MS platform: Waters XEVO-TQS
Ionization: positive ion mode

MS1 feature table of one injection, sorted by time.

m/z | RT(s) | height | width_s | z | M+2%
73.995 | 399 | 7.7e6 | 14 | - | -
654.930 | 401 | 9.7e7 | 22 | - | -
655.058 | 401 | 8.9e7 | 39 | - | -
654.866 | 401 | 8.2e7 | 35 | - | -
654.545 | 401 | 5.9e7 | 39 | - | -
657.298 | 401 | 5.0e7 | 22 | - | -
655.378 | 401 | 4.0e7 | 22 | - | -
654.481 | 401 | 3.9e7 | 22 | - | -
657.426 | 401 | 3.7e7 | 22 | - | -
655.442 | 401 | 3.6e7 | 22 | - | -
657.554 | 401 | 3.1e7 | 20 | - | -
658.835 | 401 | 2.7e7 | 18 | - | -
658.963 | 401 | 2.5e7 | 18 | - | -
658.899 | 401 | 2.2e7 | 18 | - | -
654.738 | 403 | 7.5e7 | 39 | - | -
655.186 | 403 | 7.1e7 | 43 | - | -
654.610 | 403 | 6.6e7 | 37 | - | -
657.234 | 403 | 5.5e7 | 22 | - | -
655.826 | 403 | 3.7e7 | 22 | - | -
657.362 | 403 | 3.7e7 | 22 | - | -
656.018 | 403 | 3.6e7 | 22 | - | -
655.634 | 403 | 3.4e7 | 18 | - | -
655.506 | 403 | 3.1e7 | 22 | - | -
657.490 | 403 | 3.1e7 | 22 | - | -
657.939 | 403 | 2.8e7 | 18 | - | -
658.707 | 403 | 2.8e7 | 18 | - | -
657.682 | 403 | 2.8e7 | 20 | - | -
659.027 | 403 | 2.7e7 | 18 | - | -
659.091 | 403 | 2.6e7 | 18 | - | -
657.811 | 403 | 2.5e7 | 20 | - | -
658.067 | 403 | 2.5e7 | 18 | - | -
659.155 | 403 | 2.4e7 | 18 | - | -
658.131 | 403 | 2.4e7 | 18 | - | -
657.874 | 403 | 2.4e7 | 18 | - | -
658.771 | 403 | 2.4e7 | 18 | - | -
658.003 | 403 | 2.3e7 | 18 | - | -
658.643 | 403 | 2.3e7 | 18 | - | -
658.579 | 403 | 2.2e7 | 18 | - | -
358.310 | 403 | 2.1e7 | 18 | - | -
658.195 | 403 | 2.0e7 | 18 | - | -
658.515 | 403 | 1.9e7 | 18 | - | -
659.283 | 403 | 1.9e7 | 18 | - | -
658.387 | 403 | 1.5e7 | 12 | - | -
658.451 | 403 | 1.5e7 | 18 | - | -
658.323 | 403 | 1.5e7 | 16 | - | -
659.411 | 403 | 1.2e7 | 8 | - | -
461.135 | 405 | 7.5e7 | 8 | - | -
461.263 | 405 | 7.4e7 | 8 | - | -
461.071 | 405 | 7.4e7 | 8 | - | -
460.943 | 405 | 7.2e7 | 8 | - | -
461.327 | 405 | 7.1e7 | 8 | - | -
460.879 | 405 | 6.9e7 | 8 | - | -
461.199 | 405 | 6.8e7 | 8 | - | -
461.007 | 405 | 6.8e7 | 8 | - | -
460.815 | 405 | 6.4e7 | 8 | - | -
655.250 | 405 | 5.9e7 | 39 | - | -
461.391 | 405 | 5.6e7 | 10 | - | -
460.751 | 405 | 5.6e7 | 8 | - | -
461.455 | 405 | 5.3e7 | 8 | - | -
461.520 | 405 | 4.7e7 | 8 | - | -
656.466 | 405 | 4.6e7 | 22 | - | -
460.687 | 405 | 4.6e7 | 8 | - | -
655.890 | 405 | 3.3e7 | 22 | - | -
655.762 | 405 | 3.3e7 | 18 | - | -
655.570 | 405 | 3.1e7 | 20 | - | -
655.698 | 405 | 3.1e7 | 18 | - | -
657.618 | 405 | 2.7e7 | 22 | - | -
657.747 | 405 | 2.5e7 | 22 | - | -
363.432 | 405 | 2.0e7 | 18 | - | -
658.259 | 405 | 1.7e7 | 18 | - | -
363.880 | 405 | 9.6e6 | 10 | - | -
167.301 | 407 | 8.6e7 | 33 | - | -
214.624 | 407 | 5.3e7 | 12 | - | -
214.816 | 407 | 5.3e7 | 12 | - | -
215.072 | 407 | 5.1e7 | 12 | - | -
214.944 | 407 | 5.1e7 | 12 | - | -
214.752 | 407 | 5.1e7 | 12 | - | -
215.008 | 407 | 5.1e7 | 10 | - | -
214.880 | 407 | 5.1e7 | 12 | - | -
126.381 | 407 | 5.0e7 | 27 | - | -
214.688 | 407 | 4.9e7 | 12 | - | -
214.496 | 407 | 4.8e7 | 10 | - | -
97.563 | 407 | 4.7e7 | 12 | - | -
214.432 | 407 | 4.4e7 | 10 | - | -
214.560 | 407 | 4.4e7 | 12 | - | -
139.125 | 407 | 3.7e7 | 12 | - | -
97.499 | 407 | 3.5e7 | 12 | - | -
97.435 | 407 | 3.0e7 | 10 | - | -
98.331 | 407 | 2.2e7 | 12 | - | -
215.328 | 407 | 1.9e7 | 8 | - | -
84.754 | 407 | 1.9e7 | 8 | - | -
363.496 | 407 | 1.5e7 | 14 | - | -
84.562 | 407 | 1.5e7 | 8 | - | -
256.438 | 407 | 1.5e7 | 8 | - | -
81.616 | 407 | 1.5e7 | 8 | - | -
81.424 | 407 | 1.4e7 | 8 | - | -
100.316 | 407 | 1.2e7 | 29 | - | -
255.797 | 409 | 9.8e7 | 20 | - | -
256.053 | 409 | 9.6e7 | 18 | - | -
255.669 | 409 | 9.5e7 | 18 | - | -
255.989 | 409 | 9.4e7 | 20 | - | -
255.861 | 409 | 9.2e7 | 20 | - | -
255.733 | 409 | 9.1e7 | 20 | - | -
255.925 | 409 | 9.0e7 | 20 | - | -
255.541 | 409 | 8.8e7 | 20 | - | -
255.605 | 409 | 8.5e7 | 18 | - | -
256.117 | 409 | 8.2e7 | 22 | - | -
256.182 | 409 | 7.9e7 | 20 | - | -
125.420 | 409 | 7.2e7 | 22 | - | -
255.477 | 409 | 7.1e7 | 22 | - | -
256.246 | 409 | 6.3e7 | 22 | - | -
97.883 | 409 | 5.8e7 | 29 | - | -
98.075 | 409 | 5.7e7 | 27 | - | -
167.365 | 409 | 5.6e7 | 31 | - | -
98.139 | 409 | 5.3e7 | 29 | - | -
98.011 | 409 | 5.2e7 | 31 | - | -
255.413 | 409 | 5.2e7 | 14 | - | -
98.203 | 409 | 4.7e7 | 29 | - | -
215.136 | 409 | 4.4e7 | 12 | - | -
215.200 | 409 | 4.0e7 | 10 | - | -
98.267 | 409 | 3.7e7 | 12 | - | -
138.804 | 409 | 3.6e7 | 14 | - | -
138.997 | 409 | 3.5e7 | 12 | - | -
138.676 | 409 | 3.4e7 | 12 | - | -
139.253 | 409 | 3.4e7 | 12 | - | -
167.429 | 409 | 3.3e7 | 14 | - | -
138.933 | 409 | 3.3e7 | 12 | - | -
138.740 | 409 | 3.2e7 | 12 | - | -
138.612 | 409 | 3.0e7 | 12 | - | -
215.264 | 409 | 2.7e7 | 8 | - | -
256.374 | 409 | 2.6e7 | 10 | - | -
282.627 | 409 | 1.8e7 | 8 | - | -
126.445 | 409 | 1.6e7 | 8 | - | -
344.992 | 409 | 1.5e7 | 8 | - | -
100.252 | 409 | 1.5e7 | 31 | - | -
99.868 | 409 | 1.5e7 | 31 | - | -
327.256 | 409 | 1.4e7 | 12 | - | -
139.381 | 409 | 1.4e7 | 8 | - | -
81.552 | 409 | 1.4e7 | 10 | - | -
326.615 | 409 | 1.4e7 | 8 | - | -
99.804 | 409 | 1.3e7 | 31 | - | -
253.684 | 409 | 1.3e7 | 10 | - | -
97.947 | 411 | 5.7e7 | 29 | - | -
97.819 | 411 | 5.2e7 | 29 | - | -
97.755 | 411 | 5.1e7 | 29 | - | -
97.627 | 411 | 5.0e7 | 29 | - | -
97.691 | 411 | 5.0e7 | 14 | - | -
256.310 | 411 | 4.3e7 | 12 | - | -
139.061 | 411 | 3.4e7 | 12 | - | -
138.869 | 411 | 3.3e7 | 12 | - | -
251.827 | 411 | 2.3e7 | 12 | - | -
84.818 | 411 | 1.9e7 | 8 | - | -
84.946 | 411 | 1.8e7 | 10 | - | -
84.690 | 411 | 1.7e7 | 10 | - | -
326.679 | 411 | 1.6e7 | 8 | - | -
344.800 | 411 | 1.5e7 | 8 | - | -
99.740 | 411 | 1.4e7 | 31 | - | -
282.819 | 411 | 1.2e7 | 8 | - | -
99.612 | 411 | 1.2e7 | 31 | - | -
166.533 | 413 | 9.8e7 | 31 | - | -
126.317 | 413 | 9.2e7 | 31 | - | -
252.083 | 413 | 2.6e7 | 10 | - | -
251.699 | 413 | 2.4e7 | 12 | - | -
139.317 | 413 | 2.2e7 | 12 | - | -
166.405 | 413 | 1.9e7 | 12 | - | -
166.469 | 417 | 7.6e7 | 31 | - | -
850.187 | 419 | 1.1e8 | 8 | - | -
847.882 | 419 | 8.2e7 | 10 | - | -
762.162 | 421 | 1.0e8 | 6 | - | -
144.376 | 425 | 8.6e7 | 22 | - | -
657.234 | 427 | 4.0e7 | 8 | - | -
423.937 | 433 | 7.7e7 | 71 | - | -
423.489 | 433 | 6.4e7 | 67 | - | -
570.614 | 435 | 1.1e8 | 10 | - | -
458.574 | 435 | 1.1e8 | 8 | - | -
634.827 | 435 | 1.0e8 | 8 | - | -
634.891 | 435 | 9.9e7 | 8 | - | -
457.934 | 435 | 9.9e7 | 8 | - | -
362.343 | 435 | 9.5e7 | 128 | - | -
254.132 | 435 | 9.4e7 | 20 | - | -
570.678 | 435 | 9.4e7 | 10 | - | -
423.809 | 435 | 8.1e7 | 71 | - | -
424.065 | 435 | 6.9e7 | 71 | - | -
424.129 | 435 | 6.0e7 | 71 | - | -
254.325 | 435 | 5.8e7 | 20 | - | -
424.193 | 435 | 5.6e7 | 24 | - | -
424.257 | 435 | 4.8e7 | 22 | - | -
658.387 | 435 | 4.7e7 | 10 | - | -
658.195 | 435 | 4.2e7 | 12 | - | -
658.643 | 435 | 4.2e7 | 12 | - | -
702.496 | 435 | 3.5e7 | 10 | - | -
363.496 | 435 | 3.5e7 | 10 | - | -
423.873 | 437 | 7.9e7 | 71 | - | -
424.001 | 437 | 7.8e7 | 71 | - | -
423.745 | 437 | 6.9e7 | 71 | - | -
421.952 | 437 | 6.1e7 | 71 | - | -
423.553 | 437 | 6.0e7 | 69 | - | -
614.277 | 437 | 6.0e7 | 10 | - | -
423.681 | 437 | 6.0e7 | 69 | - | -
614.405 | 437 | 5.9e7 | 12 | - | -
